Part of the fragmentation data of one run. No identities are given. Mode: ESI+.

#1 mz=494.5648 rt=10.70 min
m/z	494.5634	426.8005	242.2471	318.7883	491.3026	284.2920	184.0736	492.2946	336.8049
abundance	100	7	5	4	4	4	3	3	3

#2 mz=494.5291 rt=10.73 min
m/z	494.5312	336.8057	184.0747	492.5458	381.8043	270.2810	270.3210	424.8066	242.2482	491.2889
abundance	100	5	4	4	3	3	2	2	2	2

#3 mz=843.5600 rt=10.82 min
m/z	843.5533	597.4908	124.0873	591.3760	533.3275	707.4492	475.2876	649.4125	765.4974	598.4940
abundance	100	10	9	6	6	6	6	5	5	4

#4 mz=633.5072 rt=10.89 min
m/z	633.5094	523.4709	377.2627	355.2843	383.3167	524.4770	405.2968	631.4196	545.4459	356.2891
abundance	100	13	12	9	7	5	5	5	4	4

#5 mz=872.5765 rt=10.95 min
m/z	872.5769	533.3291	475.2893	870.0958	591.3683	649.4147	417.2482	707.4560	823.5386	200.1191
abundance	100	6	6	5	5	5	5	5	5	4

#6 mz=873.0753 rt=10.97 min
m/z	873.0778	475.2890	649.4161	591.3712	417.2489	870.5942	707.4559	87.0448	765.4953	533.3307
abundance	100	7	7	6	6	6	5	5	5	5

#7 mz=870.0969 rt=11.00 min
m/z	649.4150	533.3265	591.3721	200.1233	417.2476	87.0450	359.2079	765.5041	157.1196	475.2874
abundance	100	99	95	93	67	64	57	57	56	55

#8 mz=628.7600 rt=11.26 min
m/z	628.7597	625.2990	505.3423	467.3045	496.3250	622.4241	157.1030	563.3754
abundance	100	8	8	7	6	6	6	6

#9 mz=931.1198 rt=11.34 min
m/z	931.1175	649.4155	475.2859	591.3729	707.4542	200.1201	928.6485	417.2457	765.4877	184.0741
abundance	100	7	7	6	5	5	5	5	4	4

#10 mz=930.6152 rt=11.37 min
m/z	930.6184	928.6396	765.4976	184.0735	649.4191	475.2856	229.1431	928.1336	707.4565	417.2420
abundance	100	7	6	5	5	5	5	4	4	4

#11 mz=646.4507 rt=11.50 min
m/z	337.1073	496.3305	438.2957	563.3744	389.2561	438.7912	525.3459	452.2938	505.3474	447.2887
abundance	100	99	79	78	74	68	67	57	57	56

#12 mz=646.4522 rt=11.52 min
m/z	409.2649	264.2693	117.0913	409.7715	447.2921	496.3238	632.4281	475.2884	438.2866	337.1076
abundance	100	97	95	92	77	77	77	77	74	68

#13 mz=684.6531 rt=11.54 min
m/z	282.2781	666.6362	667.6427	300.2903	264.2703	648.6274	265.2505	684.6493	283.2842	252.2697
abundance	100	83	38	37	37	25	21	20	17	15

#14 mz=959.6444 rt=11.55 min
m/z	959.6371	957.6627	707.4550	649.4109	765.4970	591.3759	475.2893	939.6238	881.5872	200.1190
abundance	100	6	6	6	5	5	5	4	4	4

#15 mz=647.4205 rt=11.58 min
m/z	647.4193	337.1039	510.8240	591.3679
abundance	100	9	7	6

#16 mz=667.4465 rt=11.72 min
m/z	667.4450	651.4254	651.7646	447.2896	481.3053	394.2440
abundance	100	5	4	3	3	3

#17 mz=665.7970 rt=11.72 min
m/z	651.7867	651.4253	621.4169	475.2880	652.0897	481.2944	663.4669	663.6825	663.5196
abundance	100	81	74	71	65	63	63	62	57

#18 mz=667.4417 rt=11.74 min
m/z	667.4448	475.2964	665.5253	87.0436	533.3322	651.4286	417.2469	452.7862	447.2916	481.3025
abundance	100	4	4	4	4	3	3	3	3	3

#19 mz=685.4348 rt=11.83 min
m/z	685.4346	683.4382
abundance	100	1

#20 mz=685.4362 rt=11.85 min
m/z	685.4355	609.3921
abundance	100	1

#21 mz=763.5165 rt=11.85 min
m/z	184.0728	101.0708	760.5843	185.0762	761.5967	98.0723	102.0721	195.0027	467.2543	607.4067
abundance	100	64	10	10	6	4	3	3	3	2

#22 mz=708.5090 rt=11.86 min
m/z	607.3917	663.4540	551.3273	495.2644	608.3936	664.4563	552.3323	496.2645	439.2003	665.4567
abundance	100	100	93	65	60	42	40	25	15	12

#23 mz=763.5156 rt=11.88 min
m/z	184.0729	101.0720	185.0749	760.5881	761.5809	195.0019	761.6191	124.9997	763.5182	325.2082
abundance	100	29	11	11	4	4	4	4	3	3

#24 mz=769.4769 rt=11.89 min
m/z	769.4734	195.0020	325.2098	467.2526	489.2297	599.5007	767.4634	170.9780	575.5041	576.5060
abundance	100	21	12	9	7	6	6	5	4	3

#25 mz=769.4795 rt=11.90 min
m/z	769.4751	195.0030	325.2113	467.2549	489.2351	170.9785	767.4691	597.4851	326.2126	576.5093
abundance	100	27	18	11	10	7	5	3	3	3

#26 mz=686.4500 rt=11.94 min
m/z	686.4494	417.2495	670.7802	510.3354
abundance	100	7	6	4

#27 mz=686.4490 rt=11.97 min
m/z	686.4500	423.2690	533.3270	670.7748	452.7822	671.1048	481.3036	683.4341	671.4476	649.4018
abundance	100	7	6	6	5	5	5	5	4	4

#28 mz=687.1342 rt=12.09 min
m/z	687.1354	685.4346	496.8297	563.3738	621.4062
abundance	100	21	3	3	3

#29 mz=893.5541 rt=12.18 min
m/z	539.2411	893.5547	540.2459	615.2548	616.2609	541.2496	583.2285	614.2559	617.2692	570.2597
abundance	100	43	36	27	13	6	3	3	2	2

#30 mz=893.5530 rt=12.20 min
m/z	539.2405	540.2446	893.5555	615.2554	616.2581	541.2451	614.2456	583.2341	617.2640	542.2402
abundance	100	37	36	23	9	5	5	3	2	2

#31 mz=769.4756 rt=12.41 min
m/z	769.4751	195.0033	325.2130	489.2325	467.2494	170.9778	767.4453	575.5015	599.4939	326.2140
abundance	100	17	9	9	8	5	4	4	4	3

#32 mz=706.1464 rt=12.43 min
m/z	706.1471	703.6342
abundance	100	7

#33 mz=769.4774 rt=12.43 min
m/z	769.4755	195.0042	325.2123	489.2276	575.5010	467.2559	767.4791	597.4805	598.4980	599.5037
abundance	100	22	14	9	8	7	6	3	3	3

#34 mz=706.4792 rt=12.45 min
m/z	706.4797	447.2987	525.3510
abundance	100	6	5

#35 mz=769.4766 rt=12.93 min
m/z	769.4744	195.0024	489.2355	325.2102	467.2501	575.5060	170.9794	326.2105	599.4950	645.4798
abundance	100	23	12	12	5	4	4	3	3	3

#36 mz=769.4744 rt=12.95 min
m/z	769.4744	195.0022	489.2344	325.2091	467.2554	599.5085	170.9799	767.4550	468.2598	326.2137
abundance	100	15	12	12	6	5	5	4	3	3

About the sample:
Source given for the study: food metagenome
Acquired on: maXis
Preparation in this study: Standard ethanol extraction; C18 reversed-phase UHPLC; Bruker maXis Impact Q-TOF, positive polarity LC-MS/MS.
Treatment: raw
Method: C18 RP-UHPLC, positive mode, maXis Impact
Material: green grape
Extract: ethanol
Project: GFOP - Food - Plate12 fruit vegetable
Keywords: Global FoodOmics, food, fruit, vegetable, GFOP, metabolome
Repository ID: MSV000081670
